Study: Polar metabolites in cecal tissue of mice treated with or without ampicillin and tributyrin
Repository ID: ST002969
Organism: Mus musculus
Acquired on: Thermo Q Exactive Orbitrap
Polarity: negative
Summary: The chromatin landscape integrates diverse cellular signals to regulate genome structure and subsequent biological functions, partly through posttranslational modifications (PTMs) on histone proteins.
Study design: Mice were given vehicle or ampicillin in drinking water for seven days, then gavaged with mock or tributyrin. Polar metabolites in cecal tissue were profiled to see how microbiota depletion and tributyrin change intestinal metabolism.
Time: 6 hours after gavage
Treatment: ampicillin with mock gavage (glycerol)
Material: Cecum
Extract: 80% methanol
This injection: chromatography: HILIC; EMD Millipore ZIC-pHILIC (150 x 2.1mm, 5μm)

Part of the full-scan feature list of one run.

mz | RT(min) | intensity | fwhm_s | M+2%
72.966 | 0.10 | 2.1e5 | 6 | -
121.052 | 0.14 | 3.6e5 | 8 | -
68.014 | 0.14 | 3.3e5 | 10 | -
120.057 | 0.14 | 2.8e5 | 8 | -
118.041 | 0.14 | 2.6e5 | 8 | -
130.041 | 0.14 | 2.5e5 | 8 | -
147.068 | 0.14 | 1.9e5 | 8 | -
171.068 | 0.14 | 1.8e5 | 8 | -
159.068 | 0.14 | 1.8e5 | 8 | -
157.052 | 0.14 | 1.7e5 | 8 | -
163.063 | 0.14 | 1.4e5 | 10 | -
90.010 | 0.14 | 1.4e5 | 10 | -
108.057 | 0.14 | 1.3e5 | 14 | -
122.036 | 0.14 | 1.3e5 | 10 | -
61.008 | 0.20 | 1.8e5 | 8 | -
72.969 | 0.27 | 1.6e5 | 14 | -
60.978 | 0.27 | 1.4e5 | 8 | -
72.970 | 0.34 | 1.8e5 | 14 | -
61.008 | 0.40 | 1.8e5 | 14 | -
61.012 | 0.43 | 3.7e4 | 16 | -
60.977 | 0.47 | 1.8e5 | 20 | -
99.009 | 0.47 | 3.7e4 | 28 | -
120.057 | 0.50 | 3.6e5 | 10 | -
133.052 | 0.50 | 3.3e5 | 10 | -
82.030 | 0.50 | 3.0e5 | 14 | -
134.036 | 0.50 | 3.0e5 | 10 | -
121.052 | 0.50 | 2.7e5 | 10 | -
130.041 | 0.50 | 2.7e5 | 8 | -
118.041 | 0.50 | 2.4e5 | 10 | -
107.025 | 0.50 | 2.4e5 | 10 | -
99.020 | 0.50 | 2.1e5 | 30 | -
136.052 | 0.50 | 2.1e5 | 14 | -
148.052 | 0.50 | 2.0e5 | 10 | -
124.052 | 0.50 | 2.0e5 | 10 | -
171.068 | 0.50 | 2.0e5 | 10 | -
150.067 | 0.50 | 1.9e5 | 8 | -
147.068 | 0.50 | 1.9e5 | 10 | -
159.068 | 0.50 | 1.9e5 | 10 | -
157.052 | 0.50 | 1.8e5 | 8 | -
122.036 | 0.50 | 1.8e5 | 10 | -
105.046 | 0.50 | 1.7e5 | 10 | -
138.067 | 0.50 | 1.7e5 | 10 | -
108.057 | 0.50 | 1.5e5 | 12 | -
134.072 | 0.50 | 1.5e5 | 10 | -
163.063 | 0.50 | 1.4e5 | 10 | -
95.025 | 0.50 | 1.4e5 | 22 | -
108.020 | 0.50 | 1.3e5 | 12 | -
96.057 | 0.50 | 1.3e5 | 12 | -
186.079 | 0.50 | 1.2e5 | 12 | -
146.072 | 0.50 | 1.1e5 | 8 | -
81.046 | 0.50 | 1.1e5 | 10 | -
93.009 | 0.50 | 1.1e5 | 6 | -
114.020 | 0.50 | 1.1e5 | 20 | -
66.010 | 0.50 | 1.0e5 | 28 | -
173.083 | 0.50 | 1.0e5 | 10 | -
135.068 | 0.50 | 9.9e4 | 10 | -
198.079 | 0.50 | 9.8e4 | 6 | -
90.010 | 0.50 | 9.8e4 | 16 | -
94.005 | 0.50 | 9.7e4 | 8 | -
149.047 | 0.50 | 9.5e4 | 8 | -
177.078 | 0.50 | 9.0e4 | 10 | -
161.083 | 0.50 | 8.9e4 | 8 | -
172.063 | 0.50 | 8.5e4 | 10 | -
144.057 | 0.50 | 8.4e4 | 12 | -
97.041 | 0.50 | 8.2e4 | 8 | -
175.063 | 0.50 | 7.9e4 | 12 | -
121.041 | 0.50 | 7.3e4 | 8 | -
162.079 | 0.50 | 7.3e4 | 8 | -
116.025 | 0.50 | 7.1e4 | 8 | -
158.047 | 0.50 | 7.0e4 | 6 | -
150.031 | 0.50 | 6.9e4 | 8 | -
152.047 | 0.50 | 6.3e4 | 8 | -
146.036 | 0.50 | 6.3e4 | 6 | -
104.026 | 0.50 | 6.2e4 | 10 | -
174.078 | 0.50 | 6.1e4 | 6 | -
213.089 | 0.50 | 6.1e4 | 10 | -
160.063 | 0.50 | 5.9e4 | 6 | -
135.031 | 0.50 | 5.7e4 | 12 | -
115.015 | 0.50 | 5.7e4 | 8 | -
97.005 | 0.50 | 5.4e4 | 10 | -
84.020 | 0.50 | 5.4e4 | 10 | -
162.067 | 0.50 | 5.3e4 | 12 | -
138.031 | 0.50 | 5.0e4 | 16 | -
189.078 | 0.50 | 5.0e4 | 8 | -
117.021 | 0.50 | 4.8e4 | 10 | -
164.047 | 0.50 | 4.8e4 | 8 | -
191.057 | 0.50 | 4.8e4 | 8 | -
120.020 | 0.50 | 4.5e4 | 14 | -
140.047 | 0.50 | 4.5e4 | 10 | -
100.041 | 0.50 | 4.4e4 | 14 | -
119.025 | 0.50 | 4.1e4 | 16 | -
166.062 | 0.50 | 3.8e4 | 12 | -
187.062 | 0.50 | 3.7e4 | 12 | -
148.063 | 0.50 | 3.4e4 | 10 | -
61.009 | 0.57 | 1.6e5 | 6 | -
143.035 | 0.63 | 4.1e4 | 91 | -
67.030 | 0.67 | 5.6e4 | 22 | -
72.978 | 0.76 | 1.7e5 | 12 | -
131.036 | 0.86 | 1.0e5 | 8 | -
177.078 | 0.86 | 4.0e4 | 12 | -
150.031 | 0.86 | 3.7e4 | 8 | -
61.008 | 0.93 | 1.7e5 | 14 | -
60.978 | 0.93 | 8.8e4 | 6 | -
60.962 | 0.93 | 4.3e4 | 16 | -
72.980 | 1.00 | 1.6e5 | 6 | -
157.123 | 1.03 | 6.4e4 | 38 | -
138.020 | 1.03 | 4.2e4 | 30 | -
116.025 | 1.03 | 3.8e4 | 8 | -
99.009 | 1.03 | 3.4e4 | 69 | -
60.931 | 1.06 | 4.5e4 | 32 | -
61.008 | 1.09 | 1.7e5 | 16 | -
118.041 | 1.13 | 9.0e4 | 14 | -
61.024 | 1.13 | 3.6e4 | 34 | -
72.982 | 1.16 | 1.8e5 | 14 | -
60.978 | 1.16 | 1.4e5 | 8 | -
61.009 | 1.16 | 1.3e5 | 8 | -
94.005 | 1.16 | 4.2e4 | 20 | -
128.010 | 1.19 | 2.4e5 | 61 | -
94.981 | 1.19 | 1.8e5 | 288 | -
65.014 | 1.23 | 3.2e5 | 18 | -
68.014 | 1.23 | 2.6e5 | 14 | -
99.020 | 1.23 | 2.0e5 | 69 | -
69.009 | 1.23 | 1.2e5 | 14 | -
66.010 | 1.23 | 1.2e5 | 16 | -
131.036 | 1.23 | 1.1e5 | 22 | -
168.067 | 1.23 | 8.5e4 | 91 | -
161.083 | 1.23 | 5.5e4 | 14 | -
144.057 | 1.23 | 5.5e4 | 22 | -
150.031 | 1.23 | 4.5e4 | 22 | -
97.005 | 1.23 | 4.5e4 | 22 | -
108.040 | 1.23 | 4.0e4 | 16 | -
84.020 | 1.23 | 3.7e4 | 22 | -
104.026 | 1.23 | 3.7e4 | 22 | -
119.062 | 1.23 | 3.4e4 | 18 | -
122.000 | 1.26 | 3.9e4 | 65 | -
60.962 | 1.26 | 3.5e4 | 10 | -
61.008 | 1.29 | 1.6e5 | 6 | -
122.036 | 1.29 | 1.0e5 | 26 | -
159.068 | 1.29 | 9.9e4 | 24 | -
134.072 | 1.29 | 9.1e4 | 22 | -
135.068 | 1.29 | 5.4e4 | 12 | -
146.072 | 1.29 | 5.3e4 | 22 | -
67.030 | 1.29 | 5.2e4 | 18 | -
149.047 | 1.29 | 4.5e4 | 24 | -
198.078 | 1.29 | 4.5e4 | 10 | -
72.983 | 1.33 | 1.8e5 | 10 | -
96.970 | 1.33 | 3.5e4 | 71 | -
60.977 | 1.36 | 1.7e5 | 16 | -
72.984 | 1.42 | 1.6e5 | 10 | -
61.008 | 1.42 | 1.6e5 | 10 | -
177.078 | 1.46 | 4.9e4 | 6 | -
144.992 | 1.46 | 3.8e4 | 33 | -
71.014 | 1.49 | 6.6e4 | 115 | -
72.984 | 1.59 | 1.8e5 | 10 | -
61.008 | 1.59 | 1.5e5 | 10 | -
93.010 | 1.59 | 5.5e4 | 8 | -
165.019 | 1.62 | 3.8e4 | 88 | -
121.030 | 1.66 | 1.3e5 | 12 | -
100.986 | 1.66 | 7.1e4 | 30 | -
73.030 | 1.66 | 4.5e4 | 61 | -
143.071 | 1.66 | 3.8e4 | 56 | -
61.024 | 1.66 | 3.6e4 | 29 | -
120.057 | 1.69 | 2.8e5 | 26 | -
133.052 | 1.69 | 2.7e5 | 15 | -
121.052 | 1.69 | 2.7e5 | 15 | -
134.036 | 1.69 | 2.3e5 | 34 | -
118.041 | 1.69 | 2.0e5 | 26 | -
136.052 | 1.69 | 1.9e5 | 26 | -
159.068 | 1.69 | 1.7e5 | 15 | -
157.052 | 1.69 | 1.7e5 | 17 | -
170.021 | 1.69 | 1.6e5 | 69 | -
122.036 | 1.69 | 1.5e5 | 8 | -
147.068 | 1.69 | 1.5e5 | 26 | -
105.046 | 1.69 | 1.4e5 | 26 | -
150.067 | 1.69 | 1.4e5 | 26 | -
124.052 | 1.69 | 1.4e5 | 40 | -
108.020 | 1.69 | 1.4e5 | 15 | -
163.063 | 1.69 | 1.3e5 | 17 | -
144.057 | 1.69 | 9.8e4 | 15 | -
146.072 | 1.69 | 9.4e4 | 19 | -
172.063 | 1.69 | 9.1e4 | 15 | -
90.010 | 1.69 | 9.1e4 | 25 | -
137.036 | 1.69 | 8.6e4 | 27 | -
175.063 | 1.69 | 6.4e4 | 25 | -
162.067 | 1.69 | 6.2e4 | 26 | -
135.068 | 1.69 | 5.9e4 | 23 | -
84.020 | 1.69 | 5.1e4 | 14 | -
150.031 | 1.69 | 4.9e4 | 26 | -
189.078 | 1.69 | 4.9e4 | 15 | -
94.041 | 1.69 | 4.7e4 | 19 | -
140.047 | 1.69 | 3.5e4 | 23 | -
139.051 | 1.69 | 3.5e4 | 14 | -
191.057 | 1.69 | 3.5e4 | 14 | -
72.985 | 1.72 | 1.8e5 | 8 | -
60.977 | 1.72 | 1.6e5 | 19 | -
149.995 | 1.72 | 9.5e4 | 58 | -
87.009 | 1.72 | 7.9e4 | 54 | -
149.047 | 1.72 | 6.7e4 | 25 | -
97.005 | 1.72 | 4.1e4 | 20 | -
60.962 | 1.72 | 3.4e4 | 29 | -
138.067 | 1.75 | 1.3e5 | 26 | -
61.009 | 1.79 | 1.5e5 | 8 | -
66.010 | 1.79 | 1.1e5 | 19 | -
131.036 | 1.82 | 1.7e5 | 19 | -
148.052 | 1.82 | 1.3e5 | 26 | -
171.068 | 1.82 | 1.3e5 | 26 | -
186.079 | 1.82 | 1.1e5 | 25 | -
134.072 | 1.82 | 1.1e5 | 25 | -
81.046 | 1.82 | 1.0e5 | 26 | -
134.895 | 1.82 | 8.9e4 | 11 | -
173.083 | 1.82 | 8.5e4 | 17 | -
198.079 | 1.82 | 5.7e4 | 17 | -
121.041 | 1.82 | 4.8e4 | 29 | -
164.047 | 1.82 | 4.2e4 | 19 | -
135.031 | 1.85 | 4.7e4 | 9 | -
127.051 | 1.85 | 3.9e4 | 33 | -
146.036 | 1.85 | 3.8e4 | 11 | -
775.526 | 1.85 | 2.6e5 | 6 | -
685.518 | 1.89 | 3.3e5 | 15 | -
721.482 | 1.89 | 3.3e5 | 13 | -
707.503 | 1.89 | 2.3e5 | 11 | -
735.534 | 1.89 | 2.3e5 | 13 | -
479.356 | 1.89 | 1.8e5 | 11 | -
790.504 | 1.89 | 1.7e5 | 13 | -
806.570 | 1.89 | 1.6e5 | 13 | -
733.520 | 1.89 | 1.5e5 | 9 | -
675.496 | 1.89 | 1.0e5 | 13 | -
687.530 | 1.89 | 1.0e5 | 9 | -
687.497 | 1.89 | 8.8e4 | 9 | -
639.287 | 1.89 | 8.7e4 | 6 | -
737.549 | 1.89 | 8.6e4 | 9 | -
755.546 | 1.89 | 7.4e4 | 13 | -
715.529 | 1.89 | 6.8e4 | 9 | -
498.930 | 1.89 | 6.4e4 | 7 | -
65.998 | 1.91 | 3.0e5 | 32 | -
68.014 | 1.91 | 2.4e5 | 34 | -
69.009 | 1.91 | 1.2e5 | 32 | -
68.996 | 1.91 | 4.5e4 | 17 | -
507.369 | 1.92 | 2.9e5 | 13 | -
697.482 | 1.92 | 2.9e5 | 11 | -
774.509 | 1.92 | 2.3e5 | 13 | -
709.519 | 1.92 | 2.1e5 | 11 | -
711.534 | 1.92 | 1.9e5 | 11 | -
742.504 | 1.92 | 1.9e5 | 13 | -
535.400 | 1.92 | 1.8e5 | 11 | -
527.305 | 1.92 | 1.6e5 | 11 | -
713.549 | 1.92 | 1.4e5 | 9 | -
449.273 | 1.92 | 1.3e5 | 7 | -
637.306 | 1.92 | 1.0e5 | 13 | -
655.308 | 1.92 | 9.2e4 | 13 | -
849.563 | 1.92 | 9.0e4 | 13 | -
676.501 | 1.92 | 7.4e4 | 7 | -
808.551 | 1.92 | 7.2e4 | 13 | -
661.440 | 1.92 | 6.8e4 | 11 | -
367.231 | 1.94 | 7.7e4 | 16 | -
317.139 | 1.94 | 4.9e4 | 11 | -
381.246 | 1.94 | 3.6e4 | 9 | -
754.542 | 1.95 | 3.3e5 | 13 | -
802.539 | 1.95 | 2.4e5 | 13 | -
780.557 | 1.95 | 2.3e5 | 13 | -
768.519 | 1.95 | 2.2e5 | 13 | -
766.504 | 1.95 | 2.1e5 | 11 | -
772.551 | 1.95 | 2.0e5 | 11 | -
792.520 | 1.95 | 1.8e5 | 11 | -
804.554 | 1.95 | 1.6e5 | 15 | -
713.514 | 1.95 | 1.1e5 | 13 | -
744.519 | 1.95 | 1.1e5 | 13 | -
800.523 | 1.95 | 1.1e5 | 13 | -
708.506 | 1.95 | 9.2e4 | 13 | -
807.518 | 1.95 | 9.0e4 | 9 | -
661.557 | 1.95 | 7.9e4 | 9 | -
685.483 | 1.95 | 7.0e4 | 11 | -
453.431 | 1.95 | 5.6e4 | 7 | -
353.216 | 1.97 | 1.6e5 | 16 | -
381.232 | 1.97 | 1.6e5 | 20 | -
91.022 | 1.97 | 1.2e5 | 9 | -
381.338 | 1.97 | 8.1e4 | 9 | -
383.353 | 1.97 | 8.1e4 | 9 | -
355.322 | 1.97 | 6.8e4 | 9 | -
400.180 | 1.97 | 5.0e4 | 9 | -
151.040 | 1.97 | 4.7e4 | 37 | -
113.025 | 1.97 | 3.7e4 | 21 | -
103.040 | 1.97 | 3.6e4 | 11 | -
493.499 | 1.98 | 2.8e5 | 11 | -
535.547 | 1.98 | 2.5e5 | 11 | -
645.562 | 1.98 | 2.1e5 | 13 | -
767.486 | 1.98 | 2.0e5 | 20 | -
577.594 | 1.98 | 1.6e5 | 14 | -
505.318 | 1.98 | 9.1e4 | 16 | -
494.304 | 1.98 | 5.9e4 | 7 | -
91.030 | 2.00 | 3.3e5 | 13 | -
250.145 | 2.00 | 2.9e5 | 13 | -
130.041 | 2.00 | 2.0e5 | 31 | -
107.025 | 2.00 | 1.6e5 | 26 | -
96.057 | 2.00 | 1.2e5 | 7 | -
93.010 | 2.00 | 1.2e5 | 7 | -
249.150 | 2.00 | 1.2e5 | 9 | -
96.009 | 2.00 | 1.1e5 | 64 | -
108.057 | 2.00 | 1.1e5 | 32 | -
84.029 | 2.00 | 8.5e4 | 34 | -
96.960 | 2.00 | 6.9e4 | 7 | -
104.026 | 2.00 | 6.3e4 | 5 | -
67.030 | 2.00 | 6.2e4 | 23 | -
239.067 | 2.00 | 5.7e4 | 7 | -
185.083 | 2.00 | 4.1e4 | 7 | -
128.072 | 2.00 | 3.6e4 | 92 | -
827.477 | 2.01 | 2.7e5 | 7 | -
585.330 | 2.01 | 2.4e5 | 12 | -
451.453 | 2.01 | 2.3e5 | 13 | -
505.299 | 2.01 | 1.7e5 | 20 | -
477.287 | 2.01 | 1.5e5 | 16 | -
439.380 | 2.01 | 1.2e5 | 12 | -
631.546 | 2.01 | 9.6e4 | 7 | -
853.494 | 2.01 | 8.2e4 | 9 | -
467.447 | 2.01 | 7.6e4 | 7 | -
315.137 | 2.03 | 2.4e5 | 11 | -
307.195 | 2.03 | 2.1e5 | 18 | -
61.009 | 2.03 | 1.4e5 | 16 | -
154.087 | 2.03 | 9.8e4 | 90 | -
60.978 | 2.03 | 9.4e4 | 5 | -
94.005 | 2.03 | 6.5e4 | 26 | -
227.067 | 2.03 | 3.5e4 | 9 | -
591.340 | 2.04 | 3.0e5 | 7 | -
696.307 | 2.04 | 1.3e5 | 9 | -
713.269 | 2.04 | 1.1e5 | 13 | -
635.292 | 2.04 | 9.2e4 | 7 | -
665.302 | 2.04 | 8.5e4 | 7 | -
453.396 | 2.04 | 8.1e4 | 9 | -
643.409 | 2.04 | 6.5e4 | 7 | -
341.206 | 2.06 | 1.9e5 | 14 | -
358.133 | 2.06 | 1.0e5 | 12 | -
263.132 | 2.06 | 8.2e4 | 9 | -
351.221 | 2.06 | 7.2e4 | 18 | -
377.237 | 2.06 | 5.3e4 | 9 | -
663.521 | 2.07 | 3.0e5 | 12 | -
665.392 | 2.07 | 2.9e5 | 7 | -
447.065 | 2.07 | 2.7e5 | 12 | -
661.505 | 2.07 | 2.5e5 | 12 | -
777.482 | 2.07 | 2.4e5 | 7 | -
847.445 | 2.07 | 2.3e5 | 9 | -
731.459 | 2.07 | 2.2e5 | 7 | -
679.372 | 2.07 | 1.4e5 | 5 | -
805.508 | 2.07 | 1.1e5 | 16 | -
768.491 | 2.07 | 9.1e4 | 9 | -
323.190 | 2.09 | 3.0e5 | 11 | -
79.957 | 2.09 | 2.7e5 | 12 | -
397.226 | 2.09 | 2.4e5 | 11 | -
363.018 | 2.09 | 2.2e5 | 11 | -
363.221 | 2.09 | 1.7e5 | 9 | -
372.149 | 2.09 | 1.5e5 | 12 | -
91.022 | 2.09 | 1.3e5 | 7 | -
79.956 | 2.09 | 1.3e5 | 11 | -
367.358 | 2.09 | 1.1e5 | 16 | -
386.165 | 2.09 | 1.0e5 | 14 | -
237.117 | 2.09 | 8.3e4 | 7 | -
778.513 | 2.10 | 3.3e5 | 7 | -
637.505 | 2.10 | 2.7e5 | 11 | -
529.305 | 2.10 | 2.6e5 | 12 | -
665.537 | 2.10 | 2.3e5 | 11 | -
493.299 | 2.10 | 2.2e5 | 18 | -
446.332 | 2.10 | 2.1e5 | 10 | -
513.310 | 2.10 | 2.1e5 | 16 | -
439.273 | 2.10 | 1.9e5 | 18 | -
474.363 | 2.10 | 1.7e5 | 9 | -
496.318 | 2.10 | 1.3e5 | 14 | -
639.153 | 2.10 | 1.3e5 | 11 | -
654.415 | 2.10 | 1.3e5 | 9 | -
639.521 | 2.10 | 1.2e5 | 12 | -
727.444 | 2.10 | 1.2e5 | 7 | -
513.289 | 2.10 | 1.1e5 | 7 | -
667.389 | 2.10 | 1.0e5 | 9 | -
303.200 | 2.12 | 3.2e5 | 10 | -
353.180 | 2.12 | 2.1e5 | 11 | -
431.338 | 2.12 | 2.0e5 | 16 | -
410.237 | 2.12 | 1.8e5 | 9 | -
347.023 | 2.12 | 1.6e5 | 9 | -
135.971 | 2.12 | 1.3e5 | 16 | -
417.211 | 2.12 | 1.1e5 | 16 | -
277.184 | 2.12 | 9.7e4 | 5 | -
425.258 | 2.12 | 8.2e4 | 14 | -
671.144 | 2.13 | 3.5e5 | 10 | -
735.480 | 2.13 | 3.5e5 | 12 | -
682.411 | 2.13 | 2.8e5 | 9 | -
497.294 | 2.13 | 2.6e5 | 9 | -
499.364 | 2.13 | 2.4e5 | 12 | -
483.316 | 2.13 | 2.3e5 | 11 | -
499.310 | 2.13 | 2.2e5 | 7 | -
747.981 | 2.13 | 2.2e5 | 9 | -
736.988 | 2.13 | 1.9e5 | 12 | -
668.396 | 2.13 | 1.9e5 | 9 | -
511.274 | 2.13 | 1.9e5 | 7 | -
710.974 | 2.13 | 1.9e5 | 9 | -
702.486 | 2.13 | 1.9e5 | 9 | -
536.505 | 2.13 | 1.8e5 | 9 | -
685.541 | 2.13 | 1.5e5 | 7 | -
823.613 | 2.13 | 1.5e5 | 7 | -
582.511 | 2.13 | 1.5e5 | 9 | -
571.352 | 2.13 | 1.3e5 | 12 | -
459.370 | 2.13 | 1.2e5 | 9 | -
455.269 | 2.13 | 1.2e5 | 9 | -
